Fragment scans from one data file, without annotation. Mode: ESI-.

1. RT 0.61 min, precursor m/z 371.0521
59.014 / 29, 125.043 / 73, 141.017 / 100, 207.046 / 17, 223.020 / 3, 289.049 / 3

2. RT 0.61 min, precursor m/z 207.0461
59.014 / 67, 125.043 / 100, 141.017 / 10

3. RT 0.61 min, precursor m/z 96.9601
96.960 / 100

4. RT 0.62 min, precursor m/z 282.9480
59.014 / 20, 118.970 / 35, 141.017 / 2, 200.945 / 100, 282.948 / 5

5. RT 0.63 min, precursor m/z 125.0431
59.014 / 100, 125.043 / 15

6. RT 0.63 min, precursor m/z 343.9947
92.928 / 19, 94.925 / 22, 96.922 / 20, 118.969 / 5, 119.973 / 3, 158.963 / 4, 178.898 / 4, 184.942 / 8, 200.973 / 7, 212.025 / 23, 225.986 / 6, 226.976 / 3, 227.984 / 16, 245.995 / 12, 256.015 / 44, 274.026 / 4, 300.005 / 77, 343.995 / 100

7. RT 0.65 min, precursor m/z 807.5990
92.928 / 85, 94.925 / 48, 150.887 / 20, 152.884 / 18, 208.845 / 21, 210.842 / 22, 266.804 / 73, 268.801 / 100, 270.798 / 40, 324.763 / 19, 326.760 / 30, 328.756 / 14, 442.678 / 18, 444.674 / 14, 558.594 / 19, 560.590 / 18, 574.568 / 9, 576.566 / 9

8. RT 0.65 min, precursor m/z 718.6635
92.928 / 100, 94.925 / 80, 96.922 / 15, 116.972 / 13, 150.887 / 18, 152.884 / 22, 154.881 / 11, 208.845 / 14, 210.842 / 25, 212.839 / 20, 234.887 / 8, 266.804 / 25, 268.801 / 42, 270.798 / 41, 272.795 / 32, 292.845 / 12, 294.842 / 11, 316.889 / 8

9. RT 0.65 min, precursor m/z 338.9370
92.928 / 100, 116.973 / 35, 174.931 / 5, 256.935 / 3

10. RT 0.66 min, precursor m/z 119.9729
60.017 / 11, 61.988 / 100, 72.880 / 8, 119.973 / 54

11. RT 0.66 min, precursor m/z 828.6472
92.928 / 100, 94.925 / 60, 96.922 / 10, 150.887 / 15, 152.884 / 15, 208.845 / 13, 210.842 / 15, 212.840 / 7, 266.804 / 32, 268.801 / 44, 270.798 / 23, 272.795 / 6, 324.761 / 7, 326.759 / 10, 328.756 / 8, 442.673 / 6, 444.675 / 6, 558.593 / 9

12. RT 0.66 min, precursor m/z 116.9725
59.014 / 21, 84.027 / 1, 102.972 / 2, 116.973 / 100

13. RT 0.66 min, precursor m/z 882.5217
92.928 / 100, 94.925 / 63, 96.922 / 10, 150.887 / 14, 152.884 / 16, 208.845 / 11, 210.842 / 21, 212.839 / 11, 266.804 / 28, 268.801 / 63, 270.798 / 49, 272.795 / 17, 326.759 / 17, 328.756 / 17, 444.674 / 8, 446.671 / 8, 560.591 / 8, 562.588 / 11

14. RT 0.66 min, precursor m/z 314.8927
92.928 / 100, 116.973 / 6, 150.887 / 11, 174.931 / 3, 232.890 / 6

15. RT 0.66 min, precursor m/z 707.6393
92.928 / 100, 94.925 / 82, 96.922 / 14, 116.972 / 7, 150.887 / 18, 152.884 / 23, 154.881 / 8, 208.845 / 14, 210.842 / 28, 212.839 / 19, 266.804 / 27, 268.801 / 66, 270.798 / 65, 272.795 / 20, 326.759 / 13, 328.756 / 16, 330.754 / 9, 446.671 / 7

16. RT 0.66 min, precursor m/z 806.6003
92.928 / 100, 94.925 / 58, 116.973 / 12, 150.887 / 19, 152.884 / 18, 208.845 / 19, 210.842 / 26, 212.839 / 9, 266.804 / 43, 268.801 / 88, 270.798 / 40, 292.845 / 8, 326.759 / 19, 328.756 / 13, 442.676 / 10, 444.673 / 13, 526.677 / 11, 560.592 / 10

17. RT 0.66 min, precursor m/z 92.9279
92.928 / 100

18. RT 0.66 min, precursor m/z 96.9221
96.922 / 100

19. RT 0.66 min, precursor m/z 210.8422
92.928 / 100, 94.925 / 98, 152.884 / 3

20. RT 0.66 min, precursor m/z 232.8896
92.928 / 100, 116.973 / 3, 150.887 / 4

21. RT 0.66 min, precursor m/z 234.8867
92.928 / 58, 94.925 / 100, 116.972 / 3, 152.884 / 6, 176.901 / 6

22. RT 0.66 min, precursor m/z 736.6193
92.928 / 100, 94.925 / 65, 96.922 / 7, 116.973 / 7, 150.887 / 16, 152.884 / 20, 208.845 / 14, 210.842 / 19, 212.839 / 7, 266.804 / 25, 268.801 / 47, 270.798 / 27, 272.795 / 7, 292.845 / 7, 326.760 / 8, 328.755 / 7, 442.677 / 6, 444.673 / 6

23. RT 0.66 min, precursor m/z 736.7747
92.928 / 66, 94.925 / 46, 150.887 / 18, 152.884 / 20, 208.845 / 16, 210.842 / 27, 212.839 / 11, 266.804 / 43, 268.801 / 100, 270.798 / 63, 272.795 / 12, 326.759 / 22, 328.756 / 19, 386.715 / 9, 442.677 / 10, 444.674 / 18, 560.590 / 13, 562.587 / 12

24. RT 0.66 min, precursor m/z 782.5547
92.928 / 100, 94.925 / 56, 96.922 / 9, 116.973 / 9, 150.887 / 23, 152.884 / 19, 208.845 / 22, 210.842 / 27, 266.804 / 51, 268.801 / 85, 270.798 / 43, 290.848 / 9, 324.763 / 11, 326.760 / 25, 328.756 / 15, 442.677 / 12, 444.674 / 13, 560.591 / 14

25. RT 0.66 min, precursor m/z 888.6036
92.928 / 100, 94.925 / 57, 96.922 / 9, 150.887 / 18, 152.884 / 14, 208.845 / 12, 210.842 / 22, 212.840 / 8, 266.804 / 43, 268.801 / 76, 270.798 / 33, 326.760 / 21, 328.757 / 12, 442.677 / 9, 444.674 / 13, 526.677 / 8, 560.591 / 14, 584.636 / 15

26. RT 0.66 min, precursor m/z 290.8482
92.928 / 100, 150.887 / 18, 208.845 / 12

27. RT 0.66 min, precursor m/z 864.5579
92.928 / 100, 94.925 / 59, 96.922 / 9, 116.973 / 8, 150.887 / 14, 152.884 / 17, 208.845 / 11, 210.842 / 14, 266.804 / 30, 268.801 / 48, 270.798 / 28, 272.795 / 7, 324.763 / 7, 326.759 / 12, 328.757 / 8, 444.673 / 10, 560.591 / 9, 562.591 / 6

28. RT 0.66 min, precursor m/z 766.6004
92.928 / 100, 94.925 / 68, 96.922 / 11, 116.973 / 12, 150.886 / 13, 152.884 / 16, 154.881 / 8, 208.845 / 12, 210.842 / 19, 212.839 / 12, 266.804 / 20, 268.801 / 46, 270.798 / 37, 272.795 / 11, 290.848 / 7, 292.845 / 6, 326.759 / 7, 328.756 / 9

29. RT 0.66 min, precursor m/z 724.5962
92.928 / 100, 94.925 / 60, 96.922 / 11, 150.886 / 28, 152.884 / 14, 208.845 / 21, 210.842 / 17, 212.839 / 10, 254.825 / 9, 262.784 / 7, 266.804 / 74, 268.801 / 45, 270.798 / 43, 272.795 / 14, 324.762 / 11, 326.760 / 10, 328.755 / 8, 440.680 / 8

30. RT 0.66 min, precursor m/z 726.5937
92.928 / 100, 94.925 / 69, 96.922 / 12, 116.972 / 10, 150.887 / 13, 152.884 / 19, 154.881 / 5, 208.846 / 12, 210.842 / 20, 212.839 / 9, 234.886 / 5, 266.804 / 25, 268.801 / 48, 270.798 / 35, 272.795 / 9, 292.846 / 10, 326.760 / 9, 328.756 / 5

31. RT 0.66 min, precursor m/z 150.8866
92.928 / 100, 150.887 / 2

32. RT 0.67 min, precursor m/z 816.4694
92.928 / 100, 94.925 / 62, 266.803 / 47, 268.801 / 92, 270.798 / 59, 272.795 / 31, 326.759 / 33, 328.757 / 31, 330.754 / 22, 442.677 / 29, 444.674 / 40, 446.671 / 21, 558.593 / 44, 560.590 / 62, 562.588 / 22, 564.584 / 36, 566.581 / 28, 580.559 / 25

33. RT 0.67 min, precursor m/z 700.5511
92.928 / 100, 94.925 / 63, 150.887 / 18, 152.884 / 23, 154.881 / 8, 208.845 / 19, 210.842 / 23, 212.839 / 11, 266.804 / 44, 268.801 / 73, 270.798 / 50, 272.795 / 26, 326.759 / 17, 328.756 / 14, 330.754 / 11, 386.715 / 9, 442.676 / 9, 444.673 / 12

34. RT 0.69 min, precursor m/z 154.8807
94.925 / 100, 96.922 / 48, 110.944 / 2, 112.923 / 5, 154.881 / 3

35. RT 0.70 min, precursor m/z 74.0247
74.025 / 100

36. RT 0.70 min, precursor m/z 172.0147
61.988 / 3, 89.025 / 5, 90.028 / 6, 114.056 / 99, 172.015 / 100

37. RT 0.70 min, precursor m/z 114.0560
70.030 / 1, 114.056 / 100

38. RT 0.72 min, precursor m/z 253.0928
76.954 / 100, 78.951 / 61, 89.024 / 13, 92.928 / 22, 94.925 / 27, 127.870 / 5, 134.913 / 32, 136.910 / 36, 150.887 / 4, 152.884 / 7, 162.948 / 17, 164.865 / 5, 180.860 / 11, 180.959 / 38, 194.869 / 6, 195.051 / 17, 208.890 / 4, 217.850 / 6

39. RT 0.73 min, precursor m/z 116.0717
74.025 / 3, 116.072 / 100

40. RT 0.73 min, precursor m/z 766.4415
89.025 / 9, 92.928 / 100, 94.925 / 61, 96.922 / 9, 146.983 / 12, 150.887 / 18, 152.884 / 16, 208.845 / 13, 210.843 / 14, 212.840 / 6, 266.804 / 33, 268.801 / 47, 270.798 / 29, 272.795 / 11, 326.760 / 8, 328.757 / 6, 444.672 / 6, 558.591 / 7

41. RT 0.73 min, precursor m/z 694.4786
92.928 / 67, 94.925 / 38, 150.886 / 16, 167.021 / 100, 208.845 / 11, 210.842 / 18, 224.980 / 30, 226.976 / 18, 266.804 / 20, 268.801 / 57, 270.798 / 33, 272.795 / 12, 304.920 / 14, 306.917 / 22, 326.758 / 14, 328.756 / 12, 400.995 / 31, 422.834 / 13

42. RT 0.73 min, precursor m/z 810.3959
92.928 / 56, 94.925 / 34, 150.887 / 15, 152.884 / 15, 167.021 / 18, 208.845 / 14, 210.842 / 18, 266.804 / 48, 268.801 / 100, 270.798 / 50, 324.762 / 13, 326.759 / 31, 328.757 / 26, 442.676 / 18, 444.673 / 20, 560.591 / 26, 562.588 / 15, 576.564 / 16

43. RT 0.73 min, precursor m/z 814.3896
80.982 / 11, 92.928 / 100, 94.925 / 65, 165.005 / 21, 167.021 / 79, 210.842 / 19, 266.804 / 27, 268.801 / 74, 270.798 / 68, 272.795 / 27, 326.760 / 19, 328.757 / 30, 330.753 / 12, 367.910 / 11, 400.994 / 15, 444.674 / 12, 562.586 / 14, 580.558 / 14

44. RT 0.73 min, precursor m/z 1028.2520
92.928 / 69, 94.925 / 39, 208.845 / 12, 210.842 / 16, 266.804 / 46, 268.801 / 100, 270.798 / 64, 324.762 / 14, 326.759 / 42, 328.757 / 30, 384.718 / 13, 442.676 / 21, 444.674 / 35, 446.670 / 18, 558.594 / 21, 560.591 / 58, 562.588 / 46, 678.504 / 19

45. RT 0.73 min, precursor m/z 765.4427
92.928 / 100, 94.925 / 69, 96.922 / 13, 150.887 / 16, 152.884 / 19, 210.842 / 13, 212.840 / 7, 266.804 / 21, 268.801 / 41, 270.798 / 26, 272.796 / 8, 326.760 / 8, 328.756 / 7, 442.678 / 6, 444.674 / 8, 446.670 / 6, 560.592 / 6, 562.588 / 5

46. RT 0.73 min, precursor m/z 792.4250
92.928 / 56, 94.925 / 30, 150.887 / 18, 152.884 / 9, 167.021 / 18, 208.845 / 18, 210.842 / 23, 266.804 / 73, 268.801 / 100, 270.798 / 22, 324.762 / 24, 326.759 / 45, 328.756 / 13, 384.718 / 11, 442.676 / 32, 444.673 / 24, 558.593 / 52, 560.591 / 39

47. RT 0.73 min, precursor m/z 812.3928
92.928 / 89, 94.925 / 54, 167.021 / 46, 208.845 / 14, 210.842 / 28, 212.839 / 13, 266.804 / 36, 268.801 / 100, 270.798 / 81, 272.796 / 21, 326.759 / 23, 328.757 / 34, 330.753 / 12, 444.674 / 18, 446.670 / 13, 560.590 / 16, 562.585 / 22, 578.562 / 16

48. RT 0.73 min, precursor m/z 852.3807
92.928 / 85, 94.925 / 50, 150.887 / 21, 152.884 / 17, 167.021 / 47, 208.845 / 12, 210.842 / 18, 266.804 / 53, 268.801 / 100, 270.798 / 58, 272.795 / 13, 324.762 / 12, 326.759 / 20, 328.756 / 18, 444.673 / 17, 446.670 / 12, 560.590 / 24, 562.587 / 15

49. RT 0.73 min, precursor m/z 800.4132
92.928 / 87, 94.925 / 60, 96.922 / 16, 167.021 / 58, 210.842 / 15, 212.840 / 16, 266.803 / 22, 268.800 / 53, 270.798 / 100, 272.795 / 58, 274.793 / 14, 326.757 / 14, 328.756 / 32, 330.753 / 36, 446.672 / 21, 448.668 / 21, 564.585 / 35, 566.582 / 46

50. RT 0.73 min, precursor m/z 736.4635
92.928 / 52, 94.925 / 36, 150.887 / 17, 152.884 / 18, 208.845 / 13, 210.842 / 25, 212.840 / 10, 266.804 / 39, 268.801 / 100, 270.798 / 64, 272.795 / 12, 326.760 / 22, 328.757 / 18, 386.715 / 9, 442.677 / 9, 444.674 / 17, 560.591 / 13, 562.588 / 11

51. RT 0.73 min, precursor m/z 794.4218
92.928 / 33, 94.925 / 21, 150.887 / 10, 152.884 / 11, 208.845 / 13, 210.842 / 21, 266.804 / 44, 268.801 / 100, 270.798 / 52, 324.762 / 13, 326.759 / 33, 328.756 / 27, 442.677 / 18, 444.674 / 28, 446.670 / 10, 558.594 / 15, 560.591 / 44, 562.587 / 31

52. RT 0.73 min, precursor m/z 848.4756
92.928 / 71, 94.925 / 42, 150.887 / 15, 152.884 / 13, 208.845 / 17, 210.842 / 23, 266.804 / 71, 268.801 / 100, 270.798 / 54, 272.795 / 13, 324.762 / 18, 326.759 / 27, 328.757 / 16, 442.677 / 15, 444.674 / 15, 558.594 / 21, 560.591 / 20, 562.587 / 21

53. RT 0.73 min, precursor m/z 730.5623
92.928 / 93, 94.925 / 53, 150.887 / 34, 152.884 / 19, 167.021 / 21, 208.845 / 31, 210.842 / 24, 212.839 / 12, 266.804 / 100, 268.801 / 95, 270.798 / 61, 272.795 / 12, 324.762 / 16, 326.759 / 18, 328.756 / 18, 382.721 / 11, 440.679 / 15, 444.674 / 15

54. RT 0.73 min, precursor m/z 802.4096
92.928 / 100, 94.925 / 67, 96.922 / 14, 150.887 / 15, 152.884 / 15, 208.845 / 14, 210.843 / 15, 212.839 / 17, 266.804 / 38, 268.801 / 51, 270.798 / 50, 272.795 / 36, 326.760 / 12, 328.756 / 17, 330.753 / 15, 448.668 / 12, 564.586 / 13, 566.582 / 12

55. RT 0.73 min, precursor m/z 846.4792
92.928 / 68, 94.925 / 36, 150.886 / 16, 152.884 / 13, 167.021 / 10, 208.845 / 17, 210.842 / 17, 266.804 / 65, 268.801 / 100, 270.798 / 44, 324.762 / 15, 326.760 / 27, 328.756 / 16, 384.718 / 10, 442.677 / 18, 444.674 / 15, 558.593 / 14, 560.591 / 30

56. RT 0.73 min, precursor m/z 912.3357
92.928 / 74, 94.925 / 55, 152.884 / 19, 167.021 / 14, 210.842 / 21, 212.839 / 13, 266.804 / 44, 268.801 / 100, 270.798 / 70, 272.795 / 17, 326.759 / 31, 328.756 / 31, 442.676 / 17, 444.674 / 31, 446.671 / 16, 560.590 / 42, 562.588 / 46, 564.585 / 15

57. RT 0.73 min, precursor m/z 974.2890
92.928 / 100, 94.925 / 71, 96.922 / 13, 146.983 / 17, 150.887 / 14, 152.884 / 15, 208.845 / 10, 210.842 / 17, 212.839 / 11, 266.804 / 34, 268.801 / 56, 270.798 / 56, 272.795 / 22, 326.759 / 15, 328.756 / 13, 330.754 / 11, 562.586 / 20, 564.584 / 17

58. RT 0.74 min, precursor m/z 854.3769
92.928 / 90, 94.925 / 64, 150.886 / 15, 152.884 / 18, 208.845 / 13, 210.842 / 22, 212.839 / 15, 266.804 / 44, 268.801 / 100, 270.798 / 83, 272.795 / 33, 326.759 / 21, 328.757 / 26, 330.754 / 15, 444.674 / 16, 560.590 / 20, 562.588 / 27, 564.585 / 15

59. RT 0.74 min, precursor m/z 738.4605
92.928 / 54, 94.925 / 47, 150.887 / 17, 152.884 / 25, 208.845 / 11, 210.842 / 28, 212.839 / 17, 266.804 / 28, 268.801 / 100, 270.798 / 96, 272.795 / 30, 326.760 / 20, 328.757 / 26, 330.753 / 11, 386.716 / 11, 444.674 / 19, 446.671 / 18, 562.588 / 14

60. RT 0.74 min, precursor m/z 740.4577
92.928 / 100, 94.925 / 80, 96.922 / 15, 146.983 / 15, 150.887 / 20, 152.884 / 28, 208.845 / 13, 210.842 / 31, 212.840 / 25, 266.804 / 34, 268.801 / 89, 270.798 / 94, 272.795 / 51, 326.759 / 17, 328.757 / 26, 330.754 / 17, 446.672 / 15, 564.586 / 15

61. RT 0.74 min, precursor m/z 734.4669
92.928 / 93, 94.925 / 47, 150.887 / 21, 152.884 / 11, 165.006 / 9, 167.021 / 44, 208.846 / 15, 210.842 / 23, 264.782 / 11, 266.804 / 69, 268.801 / 100, 270.797 / 41, 272.794 / 10, 324.761 / 13, 326.759 / 23, 442.677 / 25, 444.673 / 12, 560.589 / 19

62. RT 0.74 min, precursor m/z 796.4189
92.928 / 36, 94.925 / 31, 152.884 / 14, 210.842 / 22, 212.839 / 13, 266.804 / 29, 268.801 / 100, 270.798 / 86, 272.795 / 22, 326.759 / 30, 328.756 / 36, 330.754 / 13, 442.677 / 11, 444.674 / 26, 446.671 / 23, 560.591 / 30, 562.588 / 51, 564.585 / 20

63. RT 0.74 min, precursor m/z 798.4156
92.928 / 56, 94.925 / 48, 152.884 / 16, 210.842 / 23, 212.839 / 19, 266.804 / 30, 268.801 / 82, 270.798 / 100, 272.795 / 40, 326.759 / 19, 328.756 / 36, 330.753 / 24, 444.674 / 20, 446.671 / 28, 448.668 / 14, 562.587 / 37, 564.584 / 43, 566.582 / 13

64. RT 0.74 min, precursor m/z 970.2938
92.928 / 56, 94.925 / 41, 152.884 / 12, 167.021 / 12, 208.845 / 12, 210.842 / 16, 266.804 / 35, 268.801 / 100, 270.798 / 66, 326.760 / 27, 328.756 / 26, 442.677 / 22, 444.674 / 25, 446.670 / 12, 558.593 / 16, 560.590 / 37, 562.588 / 34, 678.506 / 16

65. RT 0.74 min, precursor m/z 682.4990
92.928 / 60, 94.925 / 62, 96.922 / 15, 150.887 / 12, 152.884 / 24, 154.881 / 13, 167.021 / 20, 210.842 / 24, 212.839 / 27, 266.803 / 19, 268.801 / 57, 270.798 / 100, 272.795 / 58, 274.792 / 11, 328.756 / 30, 330.754 / 29, 446.671 / 26, 448.668 / 16

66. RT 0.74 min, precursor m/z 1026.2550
92.928 / 100, 94.925 / 56, 96.922 / 13, 100.936 / 10, 111.847 / 13, 167.021 / 42, 266.803 / 30, 268.801 / 62, 270.797 / 21, 326.758 / 25, 442.676 / 20, 444.673 / 15, 523.436 / 11, 533.193 / 11, 558.595 / 14, 560.590 / 27, 764.360 / 11, 825.357 / 13

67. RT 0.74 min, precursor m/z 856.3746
89.024 / 7, 92.928 / 100, 94.925 / 65, 96.922 / 11, 146.983 / 17, 150.887 / 17, 152.884 / 13, 167.021 / 8, 208.845 / 10, 210.842 / 9, 266.804 / 23, 268.801 / 33, 270.798 / 23, 272.795 / 6, 324.763 / 5, 326.759 / 6, 328.757 / 8, 562.591 / 6

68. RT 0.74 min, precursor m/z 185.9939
114.024 / 3, 128.035 / 100, 185.994 / 20

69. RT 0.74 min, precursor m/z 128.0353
84.045 / 1, 128.035 / 100

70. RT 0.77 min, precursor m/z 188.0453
128.035 / 7, 130.087 / 100, 188.046 / 57

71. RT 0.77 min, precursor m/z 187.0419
71.014 / 1, 115.021 / 16, 129.039 / 1, 187.042 / 100

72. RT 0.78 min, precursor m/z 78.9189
78.919 / 100

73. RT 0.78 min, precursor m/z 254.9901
78.951 / 3, 122.000 / 2, 139.002 / 3, 154.026 / 18, 164.945 / 5, 165.005 / 8, 175.025 / 10, 182.956 / 8, 197.032 / 100, 201.959 / 2, 218.986 / 5, 219.845 / 10

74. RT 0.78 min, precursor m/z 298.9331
69.010 / 4, 92.928 / 6, 94.925 / 3, 96.020 / 13, 96.960 / 12, 97.005 / 4, 139.026 / 7, 140.010 / 7, 167.021 / 3, 179.038 / 11, 183.016 / 100, 240.975 / 3, 258.955 / 2
